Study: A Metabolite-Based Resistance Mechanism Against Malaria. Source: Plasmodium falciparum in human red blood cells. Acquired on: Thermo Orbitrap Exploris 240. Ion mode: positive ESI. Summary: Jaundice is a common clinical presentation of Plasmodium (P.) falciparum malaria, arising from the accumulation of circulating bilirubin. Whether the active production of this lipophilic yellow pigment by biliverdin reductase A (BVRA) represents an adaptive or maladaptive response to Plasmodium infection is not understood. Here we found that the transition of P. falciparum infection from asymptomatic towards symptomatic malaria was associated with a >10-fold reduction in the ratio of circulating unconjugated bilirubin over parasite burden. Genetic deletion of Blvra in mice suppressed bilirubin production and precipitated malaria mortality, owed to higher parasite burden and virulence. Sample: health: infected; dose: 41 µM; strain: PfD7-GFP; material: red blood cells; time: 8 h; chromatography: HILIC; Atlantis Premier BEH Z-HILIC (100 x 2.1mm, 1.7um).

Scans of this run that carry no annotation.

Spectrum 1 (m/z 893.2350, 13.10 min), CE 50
110.071 100
129.102 47
647.760 39
702.542 34

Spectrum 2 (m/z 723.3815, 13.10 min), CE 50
92.056 80
93.879 94
121.857 80
128.064 87
129.029 80
165.215 79
167.025 82
177.894 82
223.946 80
237.169 89
250.842 81
263.105 81
271.334 83
297.127 77
331.969 78
490.362 80
522.943 100
576.554 77
651.268 88
652.740 90
689.940 92
699.528 92

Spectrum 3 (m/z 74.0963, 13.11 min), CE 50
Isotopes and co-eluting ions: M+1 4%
46.065 10
74.096 100

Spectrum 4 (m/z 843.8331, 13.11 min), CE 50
110.071 100
147.886 29
148.845 33
214.979 29

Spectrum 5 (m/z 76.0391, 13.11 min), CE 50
42.756 59
44.606 50
52.554 46
65.144 56
67.335 55
76.039 100

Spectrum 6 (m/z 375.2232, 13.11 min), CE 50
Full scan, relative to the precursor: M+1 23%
58.065 55
100.076 92
117.102 100
288.831 31
338.932 32
375.225 82

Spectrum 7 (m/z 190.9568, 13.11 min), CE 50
43.568 40
54.445 34
96.853 46
108.905 100
125.216 49
156.958 48

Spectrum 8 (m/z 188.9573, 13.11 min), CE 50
61.674 46
81.853 48
94.565 52
106.905 100
130.049 52
167.899 40

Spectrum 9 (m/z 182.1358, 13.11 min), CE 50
62.056 59
74.079 100
80.895 31
139.124 65

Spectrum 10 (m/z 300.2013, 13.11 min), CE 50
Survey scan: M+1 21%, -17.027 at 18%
93.585 96
94.437 98
136.828 100

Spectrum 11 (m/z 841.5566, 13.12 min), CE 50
110.071 100
120.080 22
129.103 28
704.870 13

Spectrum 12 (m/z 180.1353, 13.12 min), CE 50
61.059 33
65.951 18
73.075 100
74.079 68
90.005 22
120.085 25
134.045 19
180.135 21

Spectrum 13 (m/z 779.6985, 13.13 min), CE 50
408.887 82
455.439 75
463.630 78
479.591 100
493.295 91
509.410 71
534.755 83
548.788 76
558.685 83
570.618 76
631.223 70
631.565 80
659.863 93
677.948 75
684.799 91
741.913 82

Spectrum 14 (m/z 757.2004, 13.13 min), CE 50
110.072 88
236.741 92
276.219 86
341.144 99
673.391 100

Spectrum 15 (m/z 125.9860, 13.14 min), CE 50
41.259 33
57.278 36
67.342 34
72.073 32
73.863 35
97.329 33
108.045 100

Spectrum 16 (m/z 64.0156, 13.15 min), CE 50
40.860 92
41.140 80
41.975 72
42.040 71
42.759 83
44.218 82
44.234 81
44.381 80
46.100 91
48.441 91
49.014 78
50.971 81
51.498 92
54.037 73
54.041 72
55.591 91
56.075 64
56.790 100
57.431 86
58.319 80
59.635 88
60.738 81

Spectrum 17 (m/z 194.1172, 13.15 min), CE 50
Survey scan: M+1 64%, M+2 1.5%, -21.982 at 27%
53.014 6
58.065 35
107.049 30
135.044 100
194.117 66

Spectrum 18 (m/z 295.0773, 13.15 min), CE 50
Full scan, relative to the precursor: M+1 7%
57.462 77
84.464 78
87.916 74
90.335 76
128.185 80
154.739 79
177.545 91
185.118 77
200.688 73
202.361 81
271.891 100

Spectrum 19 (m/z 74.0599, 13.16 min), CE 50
46.065 100
74.060 6

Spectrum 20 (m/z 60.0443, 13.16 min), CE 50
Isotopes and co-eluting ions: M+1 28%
42.034 1
43.018 38
60.044 100

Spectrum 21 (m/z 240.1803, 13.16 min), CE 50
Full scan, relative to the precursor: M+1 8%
77.565 95
95.744 100
236.964 100

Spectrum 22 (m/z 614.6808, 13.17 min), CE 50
81.016 75
84.081 100
84.941 80
86.097 98
162.810 69
176.030 67
316.833 71
429.667 77
516.021 90

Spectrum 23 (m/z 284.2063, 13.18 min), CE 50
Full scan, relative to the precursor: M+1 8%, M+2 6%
61.323 100
69.714 89
115.885 82
123.754 73
125.806 77
139.764 73
141.729 90
161.327 78
227.277 85

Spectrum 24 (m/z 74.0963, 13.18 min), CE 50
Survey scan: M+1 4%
46.065 11
74.096 100

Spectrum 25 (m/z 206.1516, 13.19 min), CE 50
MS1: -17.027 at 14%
58.065 70
84.081 100
181.966 75
206.154 67

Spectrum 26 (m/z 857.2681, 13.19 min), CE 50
1212.785 85
2673.037 100

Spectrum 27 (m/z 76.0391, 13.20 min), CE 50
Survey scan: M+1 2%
67.494 55
71.472 64
76.039 100

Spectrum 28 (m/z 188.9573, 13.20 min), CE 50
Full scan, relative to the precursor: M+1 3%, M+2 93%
44.053 35
44.089 37
47.724 38
106.904 100
112.348 41
124.673 37
142.104 43

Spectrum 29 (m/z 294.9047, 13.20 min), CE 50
55.578 60
71.528 48
253.879 58
271.891 100

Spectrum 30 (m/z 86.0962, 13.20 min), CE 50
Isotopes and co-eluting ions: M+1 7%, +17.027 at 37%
69.069 32
86.096 100

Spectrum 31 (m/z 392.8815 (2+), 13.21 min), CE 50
129.886 32
171.494 28
217.387 27
271.889 69
294.910 31
322.254 100
386.007 30

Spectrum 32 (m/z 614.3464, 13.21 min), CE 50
65.975 100
82.098 75
239.785 94
435.674 85

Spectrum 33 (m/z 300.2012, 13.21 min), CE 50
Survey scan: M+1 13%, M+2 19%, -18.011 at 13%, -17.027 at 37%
129.885 90
167.139 93
205.981 100
224.051 98
233.074 90

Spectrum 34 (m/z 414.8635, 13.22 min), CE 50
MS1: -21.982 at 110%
74.043 82
97.973 80
128.124 82
263.913 100
337.178 79
378.689 92
401.201 86

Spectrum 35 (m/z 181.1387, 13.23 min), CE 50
61.059 25
74.078 100
87.932 17
121.087 25
181.138 23

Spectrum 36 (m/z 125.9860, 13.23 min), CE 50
53.297 47
61.835 46
83.558 48
108.044 100
116.187 50

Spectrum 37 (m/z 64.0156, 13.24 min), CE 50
45.018 91
45.943 100
54.842 98
59.858 82

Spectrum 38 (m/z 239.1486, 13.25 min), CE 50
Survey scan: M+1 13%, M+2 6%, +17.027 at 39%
89.060 100

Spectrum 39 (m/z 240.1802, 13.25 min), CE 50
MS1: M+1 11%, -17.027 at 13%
55.465 89
139.514 100

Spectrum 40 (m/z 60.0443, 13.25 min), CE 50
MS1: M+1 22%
42.034 3
43.018 36
60.044 100

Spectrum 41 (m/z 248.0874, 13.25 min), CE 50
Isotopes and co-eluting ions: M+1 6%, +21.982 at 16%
59.248 95
101.400 83
105.214 100
191.333 90

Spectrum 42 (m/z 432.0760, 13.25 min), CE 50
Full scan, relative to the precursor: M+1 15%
78.023 78
112.051 100
181.850 82
210.249 82

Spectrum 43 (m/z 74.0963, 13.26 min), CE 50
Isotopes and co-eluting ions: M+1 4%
46.065 11
74.096 100

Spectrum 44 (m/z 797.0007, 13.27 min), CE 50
407.397 97
422.451 81
433.653 90
460.421 100
519.384 93
535.726 93
604.774 93
635.114 97
700.865 86
763.805 87

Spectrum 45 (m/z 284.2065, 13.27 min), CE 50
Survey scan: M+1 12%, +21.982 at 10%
62.301 90
69.463 93
98.873 100
119.854 91

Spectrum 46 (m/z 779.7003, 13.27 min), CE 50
482.381 100

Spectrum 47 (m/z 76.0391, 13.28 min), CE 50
48.349 49
64.793 52
76.039 100

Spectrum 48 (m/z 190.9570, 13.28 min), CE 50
67.296 33
67.968 32
72.220 39
94.936 33
108.904 100
130.294 33

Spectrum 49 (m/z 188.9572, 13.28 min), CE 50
94.117 100
106.905 93
124.719 84

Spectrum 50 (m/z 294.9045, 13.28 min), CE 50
50.728 64
83.621 73
88.116 69
117.341 68
131.511 67
228.424 93
271.890 100

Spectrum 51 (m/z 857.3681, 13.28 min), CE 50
404.461 100

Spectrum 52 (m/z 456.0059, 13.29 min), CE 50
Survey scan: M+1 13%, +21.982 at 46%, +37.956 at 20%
52.781 93
69.205 88
110.637 80
144.788 100
446.426 93

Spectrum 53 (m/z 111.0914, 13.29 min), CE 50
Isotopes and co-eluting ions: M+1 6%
70.065 19
111.092 100

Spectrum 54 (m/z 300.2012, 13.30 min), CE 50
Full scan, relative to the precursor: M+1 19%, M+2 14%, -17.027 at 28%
66.580 83
81.551 88
92.032 95
153.687 80
167.618 100

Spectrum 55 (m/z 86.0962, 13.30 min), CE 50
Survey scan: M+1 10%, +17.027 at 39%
86.097 100

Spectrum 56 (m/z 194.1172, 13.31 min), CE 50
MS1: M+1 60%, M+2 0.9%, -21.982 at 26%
58.065 25
107.050 19
135.044 100
176.069 6
194.117 62

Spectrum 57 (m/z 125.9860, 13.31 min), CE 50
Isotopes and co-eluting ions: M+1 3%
40.652 46
63.182 45
70.873 51
108.044 100

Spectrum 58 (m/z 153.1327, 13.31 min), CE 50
57.933 5
61.045 5
89.098 100
95.080 4
136.106 23

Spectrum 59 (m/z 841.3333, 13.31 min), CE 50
419.105 89
504.355 100
688.386 92

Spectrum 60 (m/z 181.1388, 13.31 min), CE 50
51.953 37
61.059 43
74.079 100
102.033 37

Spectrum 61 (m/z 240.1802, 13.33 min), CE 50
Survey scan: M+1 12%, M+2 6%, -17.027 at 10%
135.285 91
155.373 98
218.089 100

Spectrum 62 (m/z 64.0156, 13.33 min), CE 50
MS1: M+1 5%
40.130 90
40.411 81
40.922 84
41.893 74
42.243 76
42.474 82
43.614 80
44.931 91
45.751 85
46.220 86
46.388 79
47.783 75
48.361 90
49.324 100
49.411 88
49.417 80
50.343 84
57.417 78

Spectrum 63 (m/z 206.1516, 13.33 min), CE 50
51.904 60
95.910 66
109.876 61
206.152 100
